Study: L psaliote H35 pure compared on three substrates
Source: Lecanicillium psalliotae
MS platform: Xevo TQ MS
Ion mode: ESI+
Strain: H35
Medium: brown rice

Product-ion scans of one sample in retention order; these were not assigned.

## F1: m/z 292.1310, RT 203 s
MZ = np.array([273.102, 136.064, 251.046, 213.046, 255.077, 243.071, 273.077, 251.094, 225.073, 211.008, 204.949, 209.043, 252.036, 253.090, 252.077, 187.072, 195.031, 253.113, 183.059, 135.080, 235.111, 199.054, 225.061, 210.996, 273.150, 161.923, 177.057, 231.104, 274.091, 277.063, 185.010, 253.069, 167.019, 80.054, 180.991, 232.093])
intensity = np.array([100, 92, 78, 77, 74, 64, 63, 56, 55, 53, 48, 40, 33, 31, 28, 25, 24, 23, 22, 22, 22, 22, 20, 20, 19, 19, 19, 19, 19, 19, 19, 17, 17, 17, 16, 15])

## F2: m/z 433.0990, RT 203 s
MZ = np.array([415.112, 417.117, 395.116, 393.297, 393.146, 416.125, 416.107, 387.133, 167.076])
intensity = np.array([100, 25, 21, 13, 10, 9, 8, 7, 6])

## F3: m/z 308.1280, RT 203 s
MZ = np.array([229.016, 211.005, 291.118, 192.995, 247.027, 212.011, 230.017, 293.131, 227.020, 209.012])
intensity = np.array([100, 92, 24, 8, 8, 7, 7, 6, 5, 4])

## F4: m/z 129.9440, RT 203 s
MZ = np.array([103.054, 128.063, 115.960, 105.071, 104.061, 77.035, 91.053, 74.009, 104.040])
intensity = np.array([100, 75, 57, 35, 35, 33, 31, 26, 26])

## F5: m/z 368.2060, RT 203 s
MZ = np.array([352.168, 353.145, 334.160, 308.178, 327.139, 309.127, 311.144, 217.066, 353.182, 307.145, 327.113, 355.137, 354.145, 309.164, 197.071, 305.135, 349.119, 326.192, 179.055, 335.161, 310.131, 291.121, 197.056, 290.170, 327.072, 199.056, 293.126])
intensity = np.array([100, 49, 35, 35, 21, 21, 16, 15, 14, 12, 11, 11, 10, 9, 8, 8, 8, 7, 6, 6, 6, 6, 5, 5, 5, 5, 4])

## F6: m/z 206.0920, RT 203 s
MZ = np.array([167.028, 182.099, 123.046, 165.005, 189.064, 147.078, 165.016, 166.961, 156.977, 119.047, 167.061, 151.041, 124.976, 123.037, 175.045, 149.096, 175.034, 166.017, 139.030, 147.045, 147.035, 129.032, 151.075, 149.074, 164.016, 110.029, 150.013, 163.111, 164.976, 178.002, 168.023, 164.074, 84.961, 169.045])
intensity = np.array([100, 71, 52, 39, 37, 33, 33, 30, 29, 29, 26, 25, 22, 21, 17, 16, 16, 15, 15, 15, 14, 14, 14, 13, 13, 11, 11, 10, 10, 10, 10, 9, 9, 9])

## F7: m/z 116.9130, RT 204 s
MZ = np.array([77.039, 91.051, 91.042, 103.057, 92.051])
intensity = np.array([100, 79, 73, 52, 26])

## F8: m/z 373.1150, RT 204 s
MZ = np.array([355.133, 311.142, 356.136, 309.127, 337.122, 327.137, 293.132, 217.066, 312.147])
intensity = np.array([100, 24, 17, 14, 13, 12, 7, 5, 4])

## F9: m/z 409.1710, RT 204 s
MZ = np.array([353.059, 327.077, 371.069, 354.061, 147.043, 393.127, 328.090, 371.182, 395.136])
intensity = np.array([100, 38, 15, 10, 7, 6, 4, 4, 4])

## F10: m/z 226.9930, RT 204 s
MZ = np.array([189.009, 169.100, 188.028, 190.019, 98.966, 185.039, 144.959, 168.951, 79.002, 172.032, 167.062, 187.097, 167.074, 185.096, 187.005, 101.939, 99.984, 190.048, 191.019, 208.023, 154.999, 141.052, 213.084, 190.029, 158.070, 186.938, 188.106, 152.068, 143.967, 201.043, 184.996, 102.010, 189.054, 143.948])
intensity = np.array([100, 79, 69, 60, 53, 53, 52, 47, 47, 44, 41, 41, 38, 36, 32, 31, 30, 30, 29, 29, 27, 26, 25, 23, 23, 23, 23, 23, 22, 22, 22, 21, 21, 21])

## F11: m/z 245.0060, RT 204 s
MZ = np.array([207.021, 188.030, 163.030, 188.907, 184.090, 189.013, 208.024, 165.000, 204.007, 145.024, 207.031, 229.104, 120.077, 214.068, 206.914, 224.063, 205.050, 215.073, 123.039, 180.030, 219.082, 229.061, 86.099, 190.086, 217.093, 183.051, 204.035, 203.147, 70.067, 229.081, 181.995, 158.061])
intensity = np.array([100, 70, 67, 65, 56, 56, 50, 40, 40, 38, 34, 33, 31, 29, 25, 24, 23, 23, 21, 21, 20, 20, 19, 18, 17, 17, 17, 16, 16, 16, 15, 15])

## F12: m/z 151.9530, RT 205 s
MZ = np.array([113.966, 136.039, 112.047, 123.044, 97.011, 111.971, 114.042, 110.988, 114.052, 115.967, 115.056, 117.973, 110.032, 126.055, 105.048])
intensity = np.array([100, 28, 21, 21, 17, 14, 14, 11, 10, 10, 7, 7, 6, 6, 6])

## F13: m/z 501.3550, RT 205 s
MZ = np.array([501.355, 354.061, 483.156, 147.047, 102.092, 353.059, 310.064, 484.159, 486.124, 356.004, 376.046, 255.079, 177.053, 444.145, 383.067, 461.044, 485.111, 343.108, 463.013, 316.151, 419.142, 171.117, 330.907, 355.067, 288.040, 309.072, 340.149, 460.224, 249.104, 323.140, 485.288, 249.171, 445.266, 460.049, 356.063, 463.086])
intensity = np.array([100, 21, 15, 14, 14, 11, 9, 7, 7, 6, 6, 6, 5, 5, 5, 5, 5, 5, 5, 5, 4, 4, 4, 4, 4, 4, 4, 3, 3, 3, 3, 3, 3, 3, 3, 3])

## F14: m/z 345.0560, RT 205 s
MZ = np.array([329.096, 327.080, 330.095, 285.111, 330.110, 173.975, 147.047])
intensity = np.array([100, 23, 17, 11, 10, 7, 6])

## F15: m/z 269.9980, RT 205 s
MZ = np.array([229.065, 211.056, 167.066, 95.084, 212.050, 191.989, 215.000, 254.112, 232.998])
intensity = np.array([100, 58, 9, 8, 7, 6, 5, 5, 4])

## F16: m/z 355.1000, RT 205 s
MZ = np.array([295.150, 336.056, 341.105, 147.045, 315.078, 296.152, 317.097, 317.063, 316.987, 315.151, 317.129, 311.138, 159.090, 313.062, 164.874, 259.025, 314.003, 337.181, 267.104, 340.084, 339.083, 254.867, 339.188, 310.114, 253.029, 275.043, 340.101, 317.043, 310.077, 277.031, 341.021, 147.157, 171.060, 312.347, 208.022, 306.097])
intensity = np.array([100, 70, 69, 60, 50, 50, 49, 49, 48, 44, 43, 39, 32, 32, 31, 29, 27, 26, 26, 25, 25, 25, 24, 24, 24, 24, 23, 23, 23, 22, 22, 21, 21, 18, 18, 18])

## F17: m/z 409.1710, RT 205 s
MZ = np.array([353.061, 354.064, 371.067, 327.210, 368.236, 327.078, 309.068, 147.045, 409.176])
intensity = np.array([100, 12, 12, 9, 8, 7, 6, 5, 4])

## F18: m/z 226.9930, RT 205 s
MZ = np.array([188.025, 185.044, 185.080, 187.023, 183.923, 209.042, 190.021, 212.063, 166.958, 185.176, 189.016, 211.058, 203.112, 167.065, 153.046, 143.033, 195.061, 169.079, 95.973, 164.013, 211.048, 142.077, 139.989, 187.077, 201.051, 138.094, 187.041, 168.065, 211.147, 165.054, 203.103, 130.899, 140.948, 146.900, 134.031, 148.992])
intensity = np.array([100, 70, 59, 58, 43, 42, 41, 36, 35, 31, 29, 29, 27, 26, 22, 22, 21, 20, 19, 19, 18, 18, 18, 17, 17, 16, 15, 15, 14, 13, 13, 12, 12, 12, 12, 12])

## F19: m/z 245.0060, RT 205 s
MZ = np.array([207.022, 188.907, 187.041, 211.054, 167.066, 203.108, 206.039, 189.013, 134.010, 163.026, 119.093, 205.009, 186.115, 206.912, 162.025, 185.079, 203.999, 151.066, 160.907, 208.025, 160.997, 185.063, 207.057, 232.093, 143.034, 188.023, 156.045, 124.111, 166.004, 202.079, 222.012, 204.012, 207.143, 162.980, 186.054, 219.132])
intensity = np.array([100, 34, 33, 26, 25, 24, 24, 23, 23, 22, 19, 17, 16, 15, 14, 14, 14, 14, 14, 13, 13, 11, 11, 11, 11, 11, 10, 9, 9, 9, 9, 9, 9, 9, 9, 9])

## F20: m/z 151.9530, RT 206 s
MZ = np.array([113.965, 72.939, 137.074, 111.968, 92.952, 114.046, 108.024, 77.044, 125.048, 135.031, 140.982, 134.007])
intensity = np.array([100, 45, 24, 20, 11, 11, 9, 8, 8, 7, 6, 6])

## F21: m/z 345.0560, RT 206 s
MZ = np.array([309.164, 327.176, 291.152, 310.166, 328.178, 329.098, 307.151, 331.113])
intensity = np.array([100, 26, 18, 17, 6, 6, 5, 4])

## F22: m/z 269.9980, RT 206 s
MZ = np.array([229.068, 211.057, 213.069, 255.077, 227.059, 167.067, 228.233, 254.107, 93.070, 214.000, 237.133, 230.075, 209.080, 185.091, 133.047, 189.032, 207.121, 199.060, 231.225, 187.112, 215.056, 230.057, 124.085, 230.008, 216.024, 225.107, 148.082, 153.049, 191.041, 228.030, 254.095, 244.307, 211.141])
intensity = np.array([100, 69, 28, 16, 14, 13, 11, 11, 10, 10, 10, 9, 8, 8, 7, 7, 7, 7, 6, 6, 6, 6, 6, 6, 5, 5, 5, 5, 5, 5, 5, 5, 5])

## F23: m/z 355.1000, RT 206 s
MZ = np.array([338.189, 339.189, 320.179, 341.155, 337.160, 321.171])
intensity = np.array([100, 19, 13, 13, 9, 5])

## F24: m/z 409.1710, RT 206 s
MZ = np.array([393.149, 378.121, 331.113, 368.242, 327.207, 250.074, 393.189, 347.186, 181.054, 253.115, 395.213, 147.046, 351.141, 313.105, 333.124, 189.061, 227.089, 330.128, 394.156, 391.206, 353.063, 367.151, 326.209, 368.126, 291.062, 325.197, 370.176, 369.228, 223.050, 241.087, 249.252, 269.097, 371.175, 392.118, 327.073, 186.065])
intensity = np.array([100, 90, 58, 42, 42, 23, 20, 15, 15, 13, 13, 13, 13, 13, 12, 12, 12, 11, 11, 10, 10, 10, 9, 9, 9, 9, 8, 8, 8, 8, 8, 8, 8, 7, 7, 7])

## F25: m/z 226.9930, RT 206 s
MZ = np.array([167.066, 185.077, 195.063, 168.068, 139.032, 140.955, 152.062, 203.084, 127.031, 157.998, 168.947, 190.048])
intensity = np.array([100, 45, 15, 11, 7, 6, 6, 6, 5, 5, 5, 4])

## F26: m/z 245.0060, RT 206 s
MZ = np.array([167.064, 188.907, 226.105, 163.020, 207.031, 93.073, 227.092, 185.078, 168.056, 206.922, 204.084, 230.085, 189.091, 157.995, 205.043, 220.049, 234.093, 202.976, 203.091, 227.144, 231.071, 145.067, 187.089, 229.098, 159.082, 187.074, 161.102, 171.118, 219.100, 168.069, 160.070, 163.034, 166.986, 219.179, 129.065, 144.919])
intensity = np.array([100, 91, 85, 77, 72, 68, 56, 48, 40, 38, 36, 35, 33, 29, 28, 27, 27, 26, 26, 25, 25, 24, 24, 23, 22, 21, 21, 20, 20, 19, 19, 18, 18, 18, 17, 17])

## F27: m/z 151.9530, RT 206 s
MZ = np.array([113.965, 72.938, 123.050, 137.059, 97.030, 112.113, 111.012, 129.064, 140.049, 115.056, 127.057, 111.995, 70.941, 70.958, 114.046, 122.066, 105.069])
intensity = np.array([100, 36, 20, 14, 10, 10, 9, 8, 7, 7, 7, 7, 7, 7, 7, 5, 5])

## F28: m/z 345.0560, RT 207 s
MZ = np.array([309.165, 327.175, 291.154, 310.168, 328.178, 292.157])
intensity = np.array([100, 29, 19, 15, 5, 5])

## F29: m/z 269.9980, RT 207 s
MZ = np.array([229.066, 211.054, 252.120, 209.057, 253.103, 169.099, 231.016, 213.068, 185.049, 229.030, 211.155, 186.053, 233.046, 255.081, 211.074, 230.985, 184.060, 256.109, 143.024, 232.014, 195.055, 167.070, 253.130, 177.057, 232.953, 253.066, 223.098, 105.071, 243.145, 186.018, 204.016, 234.077, 109.985, 223.150, 245.049, 226.095])
intensity = np.array([100, 83, 80, 68, 58, 57, 55, 51, 51, 43, 37, 29, 28, 28, 27, 26, 26, 26, 25, 25, 25, 24, 22, 22, 22, 21, 21, 19, 19, 18, 18, 18, 18, 18, 17, 17])

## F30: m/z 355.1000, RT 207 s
MZ = np.array([338.191, 320.182, 339.194, 337.160, 340.084, 322.060, 214.101, 300.112, 291.148, 295.115, 318.124, 185.076, 254.867])
intensity = np.array([100, 24, 15, 12, 9, 6, 6, 6, 5, 5, 4, 4, 4])

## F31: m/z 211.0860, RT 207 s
MZ = np.array([131.930, 171.027, 169.043, 172.023, 171.053, 128.950, 90.903, 143.029, 177.023, 122.035, 205.924, 151.031, 173.036, 170.052, 105.032, 153.052, 169.099, 170.079, 196.135, 149.945, 148.008, 130.982, 186.056, 195.134, 182.074, 125.018, 96.957, 143.018, 155.036, 78.997, 195.063])
intensity = np.array([100, 45, 33, 28, 22, 19, 15, 15, 14, 12, 10, 10, 10, 9, 9, 9, 9, 9, 9, 8, 7, 7, 7, 7, 7, 7, 7, 7, 6, 5, 5])

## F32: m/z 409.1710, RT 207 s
MZ = np.array([368.238, 327.213, 268.114, 331.105, 392.146, 277.036, 366.191, 393.149, 371.109, 306.051, 314.067, 368.212, 325.194, 313.090, 392.168, 391.089, 322.062, 369.165, 199.052, 367.198, 367.091, 314.112, 391.202, 372.105, 250.105, 378.117, 239.050, 345.226, 351.134, 368.297, 329.025, 369.245, 371.185, 368.151, 379.114, 394.189])
intensity = np.array([100, 92, 46, 46, 27, 24, 23, 22, 18, 18, 18, 17, 16, 16, 15, 15, 15, 14, 14, 14, 13, 13, 13, 13, 12, 12, 12, 11, 11, 11, 11, 11, 11, 10, 10, 10])

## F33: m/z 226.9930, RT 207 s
MZ = np.array([167.065, 189.050, 201.045, 140.973, 185.082, 141.056, 99.965, 188.062, 186.009, 210.059, 156.140, 195.062, 140.953, 148.021, 186.079, 210.175, 188.049, 188.088, 107.087, 139.034, 188.016, 100.962, 181.106, 198.035, 157.102, 168.071, 190.102, 170.100, 213.079, 209.009, 99.974, 142.914, 211.093])
intensity = np.array([100, 40, 23, 22, 22, 21, 18, 15, 12, 12, 12, 11, 11, 10, 10, 10, 10, 9, 9, 8, 8, 8, 8, 8, 7, 7, 7, 7, 7, 7, 6, 6, 6])

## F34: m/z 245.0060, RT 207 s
MZ = np.array([188.906, 207.020, 226.107, 144.917, 188.917, 217.051, 204.078, 204.038, 160.988, 189.056, 184.042, 203.009, 199.089, 207.058, 206.043, 183.089, 205.027, 205.006, 180.998, 192.036, 206.022, 161.019, 121.070, 206.989, 196.008, 167.069, 188.078, 213.019, 187.915, 186.069, 185.073, 227.144, 167.204, 214.073, 199.105, 207.033])
intensity = np.array([100, 53, 41, 41, 41, 39, 32, 30, 29, 28, 26, 24, 23, 22, 22, 19, 19, 18, 18, 18, 18, 18, 17, 17, 17, 15, 15, 15, 15, 15, 15, 15, 14, 14, 14, 14])

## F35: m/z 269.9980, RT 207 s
MZ = np.array([211.052, 252.113, 229.070, 251.082, 253.103, 232.020, 213.068, 190.994, 255.084, 249.131, 233.093, 253.083, 195.060, 237.086, 194.969, 234.112, 187.146, 199.053, 230.014, 211.083, 96.936, 222.116, 252.040, 232.190, 230.090, 224.042, 252.066, 184.897, 254.102, 253.031, 190.979, 188.984, 187.018, 124.085, 199.146, 207.150])
intensity = np.array([100, 73, 61, 41, 33, 33, 29, 27, 25, 22, 22, 21, 19, 19, 18, 17, 17, 16, 16, 15, 14, 14, 14, 13, 13, 13, 12, 12, 12, 12, 12, 11, 11, 11, 11, 11])

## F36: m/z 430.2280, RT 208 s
MZ = np.array([216.124, 159.066, 217.126, 123.118, 115.040, 102.092, 99.044])
intensity = np.array([100, 23, 10, 8, 6, 5, 5])

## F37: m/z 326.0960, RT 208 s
MZ = np.array([266.026, 263.085, 212.046, 248.012, 296.078, 269.002, 267.022, 286.074, 310.101, 308.119, 310.992, 311.119, 297.109, 296.135, 266.067, 307.102, 264.065, 195.935, 284.028, 232.053, 285.121, 326.098, 108.047, 222.039, 224.005, 297.076, 307.150, 126.944, 285.155, 196.094, 199.904, 289.000, 246.972, 196.016, 202.875, 289.067])
intensity = np.array([100, 58, 34, 32, 32, 30, 24, 23, 23, 22, 21, 20, 20, 19, 18, 18, 18, 18, 18, 17, 17, 17, 16, 16, 16, 15, 15, 14, 13, 13, 13, 13, 13, 13, 13, 12])

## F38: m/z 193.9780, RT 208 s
MZ = np.array([113.964, 152.003, 72.938, 153.055, 125.062, 160.037, 142.036, 111.966, 135.073, 152.058, 178.007, 178.050, 138.966, 137.017, 160.046, 111.981, 155.036, 114.961, 176.949, 155.023, 125.077, 153.012, 148.041, 154.048, 116.979, 129.016, 156.030, 157.008, 132.964, 154.985, 178.079, 157.999, 154.062, 164.088])
intensity = np.array([100, 64, 33, 33, 28, 27, 23, 19, 13, 12, 10, 10, 9, 8, 8, 7, 7, 7, 7, 7, 7, 7, 6, 6, 6, 6, 6, 6, 6, 6, 5, 5, 5, 5])

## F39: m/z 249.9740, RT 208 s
MZ = np.array([234.149, 195.024, 207.994, 213.029, 206.986, 213.072, 180.000, 211.053, 213.043, 206.153, 235.153, 208.975, 162.997, 163.999, 232.081, 167.023, 209.036, 198.011, 232.130, 225.998, 231.064, 190.127, 127.057, 207.118, 168.064, 145.066, 189.055])
intensity = np.array([100, 55, 42, 31, 22, 19, 18, 13, 10, 9, 8, 7, 7, 7, 7, 7, 7, 6, 6, 5, 5, 4, 4, 4, 4, 4, 4])

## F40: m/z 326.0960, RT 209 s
MZ = np.array([266.026, 269.095, 285.097, 243.028, 263.080, 225.021, 285.030, 257.100, 195.934, 246.957, 246.868, 248.011, 284.043, 188.997, 285.124, 172.861, 243.977, 289.075, 309.132, 202.878, 291.123, 284.302, 279.113, 237.082, 239.988, 241.092, 280.117, 235.095, 202.980, 309.171, 310.117, 287.093, 295.956, 289.022, 239.098, 248.023])
intensity = np.array([100, 86, 85, 81, 69, 61, 47, 44, 43, 39, 39, 39, 36, 35, 33, 33, 33, 33, 33, 31, 30, 29, 29, 29, 28, 28, 26, 26, 26, 25, 25, 24, 24, 23, 23, 23])
